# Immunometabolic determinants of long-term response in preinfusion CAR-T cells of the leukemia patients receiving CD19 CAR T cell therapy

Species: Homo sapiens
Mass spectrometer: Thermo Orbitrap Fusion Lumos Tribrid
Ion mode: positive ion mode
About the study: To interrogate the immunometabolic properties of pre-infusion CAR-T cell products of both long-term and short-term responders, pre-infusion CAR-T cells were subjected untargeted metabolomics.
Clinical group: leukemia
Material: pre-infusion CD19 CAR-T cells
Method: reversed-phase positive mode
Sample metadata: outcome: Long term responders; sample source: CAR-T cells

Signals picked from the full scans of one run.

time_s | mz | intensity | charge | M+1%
37 | 127.0754 | 5.2e5 | - | -
37 | 447.1180 | 5.2e5 | - | -
37 | 113.0596 | 4.7e5 | - | -
37 | 521.1370 | 2.9e5 | 1 | 36
38 | 141.0658 | 9.3e5 | - | -
38 | 113.1072 | 7.5e5 | - | -
38 | 124.0393 | 7.4e5 | - | -
38 | 114.0549 | 7.2e5 | - | -
38 | 131.0522 | 4.8e5 | - | -
39 | 113.9636 | 1.2e6 | - | -
39 | 118.9426 | 6.1e5 | - | -
39 | 123.1168 | 4.2e5 | - | -
39 | 140.0705 | 2.0e5 | - | -
40 | 136.9531 | 2.8e5 | - | -
40 | 246.2329 | 2.4e5 | - | -
41 | 329.0053 | 5.7e5 | - | -
41 | 371.0792 | 3.4e5 | - | -
41 | 183.0765 | 2.4e5 | - | -
41 | 130.0498 | 6.9e5 | - | -
41 | 125.0363 | 5.7e5 | - | -
41 | 163.9402 | 5.2e5 | - | -
42 | 114.0549 | 6.5e5 | - | -
42 | 173.0920 | 4.1e5 | - | -
42 | 167.0815 | 1.8e5 | - | -
43 | 113.9636 | 1.3e6 | - | -
43 | 107.9504 | 2.7e5 | - | -
43 | 130.0498 | 7.7e5 | - | -
43 | 129.0658 | 6.9e5 | - | -
43 | 116.9661 | 5.1e5 | - | -
43 | 371.1289 | 4.2e5 | - | -
43 | 143.0339 | 2.5e5 | - | -
43 | 224.0682 | 1.9e5 | - | -
44 | 130.0165 | 1.1e6 | - | -
44 | 227.2191 | 6.4e5 | - | -
44 | 131.0522 | 4.9e5 | - | -
44 | 112.0061 | 1.3e6 | - | -
44 | 113.1072 | 8.6e5 | - | -
44 | 129.1385 | 3.7e5 | - | -
44 | 145.1336 | 2.7e5 | - | -
44 | 138.0660 | 1.9e5 | - | -
45 | 107.0007 | 9.6e5 | - | -
45 | 100.0243 | 7.9e5 | - | -
45 | 268.1041 | 2.8e5 | - | -
45 | 331.0022 | 2.1e5 | - | -
45 | 187.1918 | 1.9e5 | - | -
45 | 112.1120 | 1.8e5 | - | -
46 | 159.0138 | 2.3e5 | - | -
46 | 235.1694 | 3.4e5 | - | -
47 | 118.0862 | 1.2e6 | - | -
47 | 102.9702 | 1.2e6 | - | -
47 | 142.0349 | 7.2e5 | - | -
47 | 147.0252 | 5.1e5 | - | -
47 | 169.0459 | 3.5e5 | - | -
47 | 114.0035 | 3.3e5 | - | -
47 | 123.0403 | 3.2e5 | - | -
47 | 382.9282 | 2.5e5 | - | -
47 | 161.0294 | 2.4e5 | - | -
47 | 174.0247 | 2.3e5 | - | -
47 | 171.0138 | 2.1e5 | - | -
47 | 390.1126 | 2.1e5 | - | -
47 | 538.1640 | 1.9e5 | - | -
47 | 384.9249 | 1.9e5 | - | -
47 | 155.0301 | 1.9e5 | - | -
47 | 242.9947 | 1.7e5 | - | -
47 | 100.0243 | 1.1e6 | 1 | 12
47 | 152.0360 | 9.5e5 | - | -
47 | 127.0390 | 6.7e5 | - | -
47 | 114.9875 | 5.8e5 | - | -
47 | 202.9705 | 5.6e5 | - | -
47 | 170.0298 | 3.7e5 | - | -
47 | 123.0138 | 2.8e5 | - | -
47 | 286.9890 | 2.3e5 | - | -
47 | 118.0349 | 1.9e5 | - | -
47 | 144.0142 | 1.9e5 | - | -
47 | 321.2277 | 1.8e5 | - | -
48 | 241.9997 | 1.3e6 | 1 | 27
48 | 223.9891 | 1.2e6 | 1 | 21
48 | 106.0041 | 1.1e6 | - | -
48 | 216.9506 | 1.0e6 | 1 | 14
48 | 286.9585 | 4.4e5 | - | -
48 | 261.0055 | 3.1e5 | - | -
48 | 234.9613 | 2.5e5 | - | -
48 | 232.9230 | 2.4e5 | - | -
48 | 400.9389 | 2.1e5 | - | -
48 | 287.9594 | 2.0e5 | - | -
48 | 215.9934 | 1.8e5 | - | -
48 | 137.1324 | 1.1e6 | - | -
48 | 268.9784 | 8.2e5 | - | -
48 | 201.9739 | 5.7e5 | - | -
48 | 132.0141 | 4.9e5 | - | -
48 | 115.0114 | 3.3e5 | - | -
48 | 119.0189 | 3.1e5 | - | -
48 | 288.9556 | 2.8e5 | - | -
48 | 239.9667 | 2.8e5 | - | -
48 | 192.9775 | 2.0e5 | - | -
48 | 249.9257 | 2.0e5 | - | -
48 | 106.9919 | 1.9e5 | - | -
48 | 125.0557 | 1.9e5 | - | -
49 | 158.0028 | 1.1e6 | - | -
49 | 143.9969 | 1.0e6 | - | -
